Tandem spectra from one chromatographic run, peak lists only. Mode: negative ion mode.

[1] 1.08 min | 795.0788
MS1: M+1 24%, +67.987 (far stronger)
MZ: 62.0290 185.2382 213.0139 247.2174 317.0238 400.2222 614.7426 770.2806 795.0781
norm. int.: 45 46 43 44 48 47 43 59 100

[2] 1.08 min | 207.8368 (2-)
MZ: 125.8725 127.8695 157.8625 159.8596 162.8386 163.8465 207.8372
norm. int.: 55 100 14 25 42 40 5

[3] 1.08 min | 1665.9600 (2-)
MZ: 210.7652 218.9995 335.4392 612.7495 886.2649 1349.2495
norm. int.: 33 100 33 38 42 39

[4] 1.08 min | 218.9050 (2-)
MZ: 60.5647 127.8697 128.8695 129.8670 160.8419 161.8568 170.9872 174.9894 184.8760 198.9821 199.0005 201.8350 201.8790 202.8870
norm. int.: 14 40 30 73 100 16 17 54 18 21 15 44 19 19

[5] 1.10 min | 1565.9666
MZ: 149.3442 164.7488 217.5073 324.6938 348.7106 852.9354 1017.6097 1206.2072 1468.6743
norm. int.: 14 16 100 21 13 19 16 16 19

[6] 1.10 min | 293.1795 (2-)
MZ: 54.5134 59.9129 60.6092 82.4553 96.9592 106.8301 159.9834 162.8403 164.8378 217.7936 252.9897 293.1797
norm. int.: 2 2 3 2 48 2 2 4 4 12 3 100

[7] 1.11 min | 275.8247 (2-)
MZ: 68.9948 112.9848 144.8711 146.8680 162.8386 181.8372 240.8553 275.8246
norm. int.: 9 23 3 5 5 100 3 15

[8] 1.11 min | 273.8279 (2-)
MZ: 68.9947 112.9847 144.8710 160.8417 179.8402 238.8584 273.8278
norm. int.: 9 24 9 5 100 5 15

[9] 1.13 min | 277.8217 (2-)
MZ: 68.9948 112.9848 146.8680 148.8651 164.8356 183.8343 240.8549 277.8219
norm. int.: 8 22 5 3 5 100 3 15

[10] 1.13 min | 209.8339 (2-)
MZ: 61.9873 127.8695 129.8666 159.8596 161.8566 164.8357 165.8436 209.8330 215.3877
norm. int.: 9 100 49 25 11 41 36 5 6

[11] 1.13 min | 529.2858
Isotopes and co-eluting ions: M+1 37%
MZ: 87.0070 96.9592 121.0285 135.1345 165.0183 349.1737 529.2852
norm. int.: 1 9 1 1 1 1 100

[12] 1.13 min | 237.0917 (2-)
MZ: 79.9564 80.9642 96.9591 106.9804 158.8465 207.0813 216.9894 217.9382 217.9648 237.0917
norm. int.: 11 1 1 1 1 1 2 1 1 100

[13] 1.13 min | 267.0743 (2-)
MZ: 135.0305 267.0742
norm. int.: 100 41

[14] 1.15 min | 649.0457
MZ: 68.9945 112.9847 213.0143 215.1906 327.0075 347.0131 367.0212 387.0260 435.0221 435.0833 531.3024 580.0480 629.0371 649.0463
norm. int.: 2 3 4 20 2 2 3 3 20 2 2 3 3 100

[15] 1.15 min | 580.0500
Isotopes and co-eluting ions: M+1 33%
MZ: 57.0335 87.0076 160.8425 162.8383 215.1421 215.1688 225.1642 230.0922 301.7003 367.0352 491.0439 559.0399 560.0433 580.0504
norm. int.: 1 2 1 1 4 7 1 1 1 8 2 2 1 100

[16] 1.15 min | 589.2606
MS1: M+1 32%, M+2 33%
MZ: 60.8908 96.9590 112.9845 165.0191 215.1296 301.7038 531.3007 589.2593
norm. int.: 3 4 2 3 21 3 100 30

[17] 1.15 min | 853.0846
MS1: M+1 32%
MZ: 60.9126 60.9160 61.9875 68.9949 112.9849 129.0874 171.0077 321.2674 561.5270 702.7133 853.0836
norm. int.: 38 34 18 19 45 17 18 20 18 36 100

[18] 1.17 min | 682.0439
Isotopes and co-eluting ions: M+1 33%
MZ: 57.0335 60.9162 60.9192 68.9949 92.9948 97.0650 112.9847 143.0106 213.0144 229.0098 395.2907 453.0339 650.0530 682.0438
norm. int.: 5 9 8 17 7 7 27 24 44 7 6 100 10 52

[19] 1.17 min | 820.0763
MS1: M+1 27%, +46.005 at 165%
MZ: 57.0336 61.9874 68.9948 87.0079 97.0645 99.0440 112.9845 113.0596 212.8710 216.1694 361.2147 369.0372 523.1168 820.0763
norm. int.: 20 13 22 17 17 17 41 13 12 100 13 12 15 78

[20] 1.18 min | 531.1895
MZ: 96.9592 165.0188 215.7446
norm. int.: 100 9 56

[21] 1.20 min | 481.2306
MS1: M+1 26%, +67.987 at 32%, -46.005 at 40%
MZ: 57.0335 87.0078 95.0492 97.0650 99.0443 113.0599 145.0500 159.0661 216.9335 216.9583 259.1198 440.9939 461.0034 481.2296
norm. int.: 51 100 33 30 36 52 25 28 23 79 28 32 62 34

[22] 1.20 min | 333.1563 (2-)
MZ: 57.0336 59.0129 60.8306 73.0286 87.0078 95.0494 97.0651 99.0442 113.0599 127.0392 145.0502 215.3358 259.1196 333.1566
norm. int.: 100 17 13 16 94 90 55 37 79 23 24 64 20 93

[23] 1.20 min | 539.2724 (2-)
MZ: 57.0335 60.7322 60.7352 68.9946 87.0077 97.0649 99.0441 113.0599 159.0659 215.9656 215.9924 259.1203 519.0143 539.2715
norm. int.: 57 20 29 22 72 42 29 44 19 69 100 34 26 29

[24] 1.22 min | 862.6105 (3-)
MZ: 435.0186
norm. int.: 100

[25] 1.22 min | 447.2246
MZ: 57.0336 59.0127 78.9580 87.0078 95.0492 97.0650 99.0442 113.0601 127.0392 145.0497 149.0000 159.0656 259.1206 447.2210
norm. int.: 63 19 35 100 33 47 31 36 17 18 32 17 14 38

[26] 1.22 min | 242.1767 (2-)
MZ: 78.9585 87.0076 181.1595 198.1864 224.1658 225.1497 242.1764
norm. int.: 1 2 28 2 7 48 100

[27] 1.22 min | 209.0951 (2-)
MZ: 78.9581 153.0317 165.0553 209.0956 215.0913
norm. int.: 100 62 3 71 5

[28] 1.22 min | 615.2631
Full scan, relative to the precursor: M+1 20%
MZ: 57.0335 60.9064 60.9095 87.0080 87.9415 97.0654 112.9843 113.0601 160.8173 165.0176 215.0768 531.3009 535.0245 535.9865
norm. int.: 10 11 6 7 4 5 11 8 5 7 82 100 6 5

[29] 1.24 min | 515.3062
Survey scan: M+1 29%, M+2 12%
MZ: 59.0128 87.0076 96.9592 121.0289 133.0649 165.0187 177.0553 216.0226 515.3058
norm. int.: 1 1 5 2 1 1 2 4 100

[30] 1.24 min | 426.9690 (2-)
MZ: 57.0335 59.0128 60.7477 79.9564 80.9642 87.0077 97.0647 113.0598 215.8687 282.9813 292.9837 386.9549 406.9623 426.9683
norm. int.: 3 2 3 46 100 5 3 3 11 3 2 10 85 91

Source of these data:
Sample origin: Danio rerio
MS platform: Thermo Q Exactive HF-X Orbitrap
Study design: Lipidomics of skeletal muscle from zebrafish lacking Tango2, a gene mutated in human episodic rhabdomyolysis, compared with wild-type siblings. The study asks how Tango2 deficiency alters glycerolipid composition at the basal state.
Run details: material: muscle; genotype: tango2 mutant; method: reversed phase C18, positive/negative switching, lipidomics; time: 4 weeks; chromatography: Reversed phase; ACQUITY UPLC BEH C18 (100 x 2.1mm,1.7um)
Study: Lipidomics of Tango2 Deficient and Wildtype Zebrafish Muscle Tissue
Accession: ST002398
